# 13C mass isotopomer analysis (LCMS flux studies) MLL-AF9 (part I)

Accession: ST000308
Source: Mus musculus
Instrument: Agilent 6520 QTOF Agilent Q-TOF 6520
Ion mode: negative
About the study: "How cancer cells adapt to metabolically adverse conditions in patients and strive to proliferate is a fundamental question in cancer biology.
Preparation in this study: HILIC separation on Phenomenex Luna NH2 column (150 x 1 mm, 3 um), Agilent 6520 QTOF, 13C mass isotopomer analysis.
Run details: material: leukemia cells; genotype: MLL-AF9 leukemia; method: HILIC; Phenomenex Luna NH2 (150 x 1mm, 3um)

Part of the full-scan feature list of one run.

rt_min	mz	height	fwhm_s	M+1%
15.97	329.921	1.7e3	19	-
15.97	816.378	1.7e3	5	-
15.97	444.135	1.6e3	19	-
15.99	336.896	2.3e3	21	-
15.99	607.798	2.1e3	7	93
15.99	136.935	1.8e3	45	-
15.99	318.075	1.8e3	13	-
15.99	380.903	1.7e3	20	-
15.99	178.842	1.5e3	22	-
15.99	173.100	1.4e3	5	-
15.99	486.247	1.3e3	32	-
16.01	259.920	3.7e3	24	-
16.01	134.865	2.9e3	38	-
16.01	604.068	2.7e3	8	61
16.01	610.086	2.4e3	8	-
16.01	197.807	1.7e3	42	-
16.01	805.324	1.3e3	8	48
16.01	288.067	1.2e3	22	-
16.02	260.917	2.8e3	30	-
16.02	276.930	2.7e3	20	-
16.02	503.265	1.7e3	4	38
16.02	263.001	1.4e3	8	-
16.04	308.076	5.9e3	20	-
16.04	271.155	1.6e3	10	-
16.04	313.908	1.3e3	11	-
16.04	821.374	1.2e3	8	54
16.06	649.098	5.0e3	8	25
16.06	554.122	2.7e3	10	-
16.06	655.106	2.6e3	8	30
16.06	207.067	2.3e3	14	-
16.06	143.046	2.1e3	11	-
16.06	173.957	1.3e3	38	-
16.07	154.946	5.2e3	56	-
16.07	304.060	3.4e3	12	-
16.07	338.048	2.0e3	9	-
16.07	501.260	2.0e3	13	-
16.07	503.271	2.0e3	7	-
16.07	671.080	1.5e3	8	-
16.07	489.270	1.4e3	92	-
16.07	515.272	1.3e3	8	-
16.07	286.910	1.3e3	15	-
16.07	513.290	1.3e3	13	-
16.09	578.235	3.2e3	8	53
16.09	635.246	2.6e3	38	-
16.09	421.104	2.5e3	12	-
16.09	560.257	1.8e3	8	-
16.09	160.841	1.8e3	44	-
16.09	775.358	1.6e3	11	84
16.11	1157.480	4.2e3	6	58
16.11	618.233	3.3e3	64	-
16.14	291.083	4.1e3	9	-
16.14	288.946	1.7e3	11	-
16.14	324.943	1.4e3	5	-
16.16	332.907	1.9e3	10	-
16.17	168.989	1.4e3	19	-
16.19	263.004	5.3e3	31	-
16.19	313.893	2.2e3	16	-
16.19	311.166	1.2e3	14	-
16.21	278.920	1.3e3	33	-
16.21	561.075	1.3e3	36	-
16.22	392.857	3.8e3	14	19
16.22	338.887	3.2e3	18	-
16.22	315.881	3.1e3	15	-
16.22	235.913	3.0e3	24	-
16.22	158.926	2.2e3	17	-
16.22	291.030	1.9e3	17	-
16.22	562.077	1.5e3	27	-
16.22	340.879	1.3e3	15	-
16.24	316.879	3.1e3	13	-
16.24	714.211	2.1e3	28	-
16.24	494.779	1.4e3	9	-
16.26	454.817	3.5e3	11	-
16.26	678.235	2.7e3	28	-
16.26	776.212	2.6e3	16	-
16.26	512.794	1.9e3	10	-
16.26	435.813	1.7e3	8	-
16.26	450.834	1.4e3	15	-
16.26	574.751	1.4e3	8	-
16.27	436.809	5.0e3	13	17
16.27	372.856	3.3e3	15	-
16.27	514.781	2.9e3	12	-
16.27	178.883	2.7e3	10	-
16.27	452.823	1.7e3	12	33
16.27	278.859	1.7e3	14	-
16.27	446.009	1.5e3	15	-
16.27	276.883	1.4e3	12	-
16.27	496.785	1.3e3	9	-
16.27	278.917	1.3e3	12	-
16.29	156.934	6.2e3	20	-
16.29	390.867	3.2e3	16	-
16.29	560.070	2.2e3	27	-
16.29	352.855	2.2e3	10	-
16.29	238.902	1.7e3	16	-
16.29	274.878	1.6e3	13	-
16.29	354.851	1.5e3	18	-
16.29	408.879	1.4e3	14	-
16.31	96.969	5.9e3	22	-
16.31	194.905	5.5e3	15	21
16.31	78.959	2.4e3	25	-
16.31	253.923	1.5e3	17	-
